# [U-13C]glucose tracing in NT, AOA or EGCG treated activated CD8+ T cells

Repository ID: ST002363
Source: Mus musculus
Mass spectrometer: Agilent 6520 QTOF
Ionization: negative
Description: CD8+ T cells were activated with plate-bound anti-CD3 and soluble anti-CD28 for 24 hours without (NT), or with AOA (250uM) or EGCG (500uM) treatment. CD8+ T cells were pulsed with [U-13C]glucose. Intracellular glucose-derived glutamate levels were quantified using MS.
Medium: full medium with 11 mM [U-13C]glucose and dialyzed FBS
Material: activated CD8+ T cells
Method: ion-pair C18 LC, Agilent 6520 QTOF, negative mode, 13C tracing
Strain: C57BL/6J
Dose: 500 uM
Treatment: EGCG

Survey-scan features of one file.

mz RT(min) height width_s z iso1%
226.990 1.19 1.9e3 7 - -
455.006 1.20 1.2e3 15 - -
278.992 1.20 1.2e3 2 - -
357.002 1.20 1.1e3 5 - -
368.999 1.20 1.3e3 2 - -
223.012 1.21 1.2e3 3 - -
355.006 1.21 1.6e3 7 - -
437.008 1.21 1.5e3 6 - -
350.998 1.21 1.5e3 3 - -
337.011 1.21 1.4e3 3 - -
284.997 1.22 1.1e3 2 - -
443.005 1.22 1.1e3 8 - -
377.001 1.22 1.3e3 3 - -
349.000 1.22 1.3e3 4 - -
194.996 1.22 1.2e3 9 - -
134.864 1.22 1.1e3 1 - -
415.010 1.23 1.2e3 3 - -
325.000 1.23 1.4e3 3 - -
165.039 1.24 1.9e3 6 - -
344.994 1.24 1.4e3 2 - -
394.999 1.24 1.3e3 4 - -
239.059 1.25 2.0e3 5 - -
264.994 1.25 1.7e3 5 - -
355.012 1.25 1.7e3 2 - -
391.001 1.25 1.6e3 4 - -
337.014 1.25 1.4e3 1 - -
419.006 1.25 1.3e3 2 - -
278.988 1.25 1.3e3 1 - -
209.004 1.25 1.7e3 10 - -
369.008 1.25 1.3e3 2 - -
399.009 1.25 1.2e3 1 - -
267.003 1.25 1.1e3 11 - -
313.075 1.25 1.4e3 4 - -
377.005 1.25 1.2e3 7 - -
481.010 1.25 1.1e3 5 - -
305.011 1.26 1.5e3 4 - -
223.015 1.26 1.3e3 6 - -
365.011 1.26 1.2e3 1 - -
323.009 1.26 1.8e3 1 - -
176.998 1.26 1.6e3 20 - -
401.009 1.26 1.4e3 12 - -
244.999 1.26 1.4e3 8 - -
344.999 1.26 1.4e3 9 - -
299.002 1.27 1.4e3 3 - -
278.992 1.27 1.3e3 2 - -
351.002 1.27 1.6e3 7 - -
330.997 1.27 1.5e3 18 - -
218.990 1.27 1.5e3 8 - -
441.001 1.27 1.2e3 11 - -
114.991 1.27 2.2e3 17 - -
473.006 1.27 1.3e3 13 - -
469.012 1.27 1.3e3 9 - -
303.005 1.27 1.2e3 3 - -
311.002 1.28 1.3e3 4 - -
367.006 1.28 1.2e3 11 - -
427.006 1.28 1.2e3 11 - -
385.003 1.28 1.5e3 9 - -
413.008 1.28 1.3e3 5 - -
421.008 1.28 1.3e3 17 - -
353.001 1.28 1.3e3 8 - -
226.988 1.29 2.6e3 5 - -
323.007 1.29 1.8e3 3 - -
337.009 1.29 1.5e3 4 - -
367.002 1.29 1.4e3 7 - -
429.006 1.29 1.2e3 12 - -
230.999 1.29 1.2e3 7 - -
447.007 1.29 1.2e3 7 - -
437.008 1.30 1.7e3 4 - -
350.997 1.30 1.6e3 2 - -
324.999 1.30 1.4e3 2 - -
433.137 1.30 1.4e3 2 1 37
263.002 1.30 1.2e3 4 - -
250.144 1.30 1.2e3 2 - -
276.997 1.30 1.5e3 8 - -
294.997 1.30 1.2e3 1 - -
399.007 1.31 1.2e3 2 - -
299.006 1.32 1.2e3 3 - -
467.008 1.32 1.2e3 14 - -
180.984 1.32 1.3e3 8 - -
226.992 1.32 2.5e3 2 - -
268.997 1.32 1.8e3 7 - -
278.983 1.32 1.8e3 2 - -
313.000 1.32 1.7e3 10 - -
326.998 1.32 1.6e3 4 - -
369.003 1.32 1.5e3 10 - -
337.012 1.32 1.4e3 2 - -
415.004 1.32 1.4e3 5 - -
323.003 1.33 2.0e3 3 - -
209.003 1.33 2.0e3 8 - -
378.997 1.33 1.5e3 5 - -
381.002 1.33 1.4e3 11 - -
315.004 1.33 1.3e3 9 - -
298.998 1.33 1.3e3 2 - -
207.001 1.33 1.2e3 14 - -
343.003 1.33 2.1e3 10 - -
273.012 1.33 1.6e3 15 - -
325.004 1.33 1.4e3 5 - -
323.006 1.34 2.1e3 6 - -
389.005 1.34 1.5e3 13 - -
403.007 1.34 1.3e3 11 - -
241.007 1.34 2.2e3 11 - -
356.999 1.34 1.7e3 2 - -
363.006 1.34 1.5e3 7 - -
310.998 1.34 1.4e3 6 - -
287.004 1.34 1.2e3 2 - -
280.997 1.34 1.6e3 10 - -
262.999 1.34 1.3e3 5 - -
425.003 1.35 1.5e3 13 - -
162.839 1.35 1.6e3 5 - -
347.001 1.36 1.3e3 5 - -
218.991 1.37 2.0e3 10 - -
160.841 1.37 1.6e3 7 - -
286.998 1.37 1.3e3 2 - -
239.127 1.38 1.6e3 2 - -
213.012 1.38 2.2e3 1 - -
417.006 1.38 1.5e3 12 - -
236.988 1.38 1.4e3 2 - -
357.001 1.38 1.8e3 13 - -
284.998 1.38 1.5e3 11 - -
283.005 1.38 1.4e3 2 - -
226.989 1.39 2.6e3 3 - -
381.000 1.39 1.5e3 2 - -
299.001 1.39 1.3e3 4 - -
447.009 1.39 1.2e3 6 - -
296.988 1.39 3.1e3 3 - -
180.982 1.39 2.0e3 3 - -
264.993 1.39 1.8e3 5 - -
246.997 1.39 1.6e3 26 - -
283.001 1.39 1.4e3 5 - -
429.001 1.39 1.2e3 1 - -
194.995 1.39 1.2e3 5 - -
228.998 1.39 1.1e3 2 - -
250.998 1.40 1.8e3 11 - -
344.999 1.40 1.8e3 6 - -
325.000 1.40 1.7e3 5 - -
369.004 1.40 1.5e3 4 - -
256.996 1.40 1.5e3 14 - -
489.004 1.40 1.4e3 6 - -
473.003 1.40 1.3e3 4 - -
441.001 1.40 1.2e3 1 - -
199.804 1.40 4.3e3 2 - -
341.002 1.40 2.6e3 6 - -
373.004 1.40 2.2e3 17 - -
375.002 1.40 2.1e3 14 - -
437.011 1.40 1.9e3 7 1 17
318.996 1.40 1.9e3 8 - -
358.998 1.40 1.8e3 4 - -
343.000 1.40 1.8e3 2 - -
305.007 1.40 1.8e3 3 - -
353.004 1.40 1.5e3 5 - -
371.003 1.40 1.5e3 8 - -
327.001 1.40 1.5e3 6 - -
263.000 1.40 1.4e3 1 - -
223.012 1.40 1.4e3 2 - -
289.003 1.40 1.4e3 17 - -
177.002 1.40 1.4e3 3 - -
311.003 1.40 1.3e3 2 - -
459.005 1.40 1.2e3 3 - -
191.002 1.40 1.2e3 3 - -
443.010 1.40 1.1e3 3 - -
292.997 1.40 1.1e3 6 - -
309.000 1.40 2.3e3 11 - -
291.005 1.40 2.1e3 14 - -
276.996 1.40 1.9e3 6 - -
333.002 1.40 1.7e3 8 - -
331.000 1.40 1.6e3 2 - -
431.005 1.40 1.6e3 15 - -
457.008 1.40 1.5e3 5 - -
429.011 1.40 1.5e3 2 - -
316.999 1.40 1.5e3 2 - -
262.997 1.40 1.4e3 4 - -
409.002 1.40 1.4e3 15 - -
403.004 1.40 1.3e3 3 - -
303.002 1.40 1.3e3 3 - -
459.014 1.40 1.2e3 2 - -
268.993 1.41 2.2e3 5 - -
355.007 1.41 2.2e3 11 - -
339.003 1.41 2.1e3 13 - -
337.008 1.41 2.0e3 5 - -
423.004 1.41 1.9e3 14 - -
419.010 1.41 1.8e3 12 - -
351.002 1.41 1.8e3 6 - -
319.000 1.41 1.8e3 4 - -
391.001 1.41 1.8e3 10 1 22
330.995 1.41 1.7e3 3 - -
433.008 1.41 1.7e3 17 1 18
383.009 1.41 1.7e3 3 - -
106.004 1.41 1.6e3 3 - -
385.004 1.41 1.5e3 4 - -
421.004 1.41 1.5e3 7 - -
413.002 1.41 1.5e3 8 - -
379.003 1.41 1.5e3 3 - -
278.990 1.41 1.5e3 6 - -
346.177 1.41 1.5e3 2 - -
317.002 1.41 1.5e3 12 - -
349.001 1.41 1.4e3 11 - -
365.006 1.41 1.3e3 10 - -
481.006 1.41 1.2e3 2 - -
515.011 1.41 1.1e3 2 - -
150.997 1.41 2.2e3 3 - -
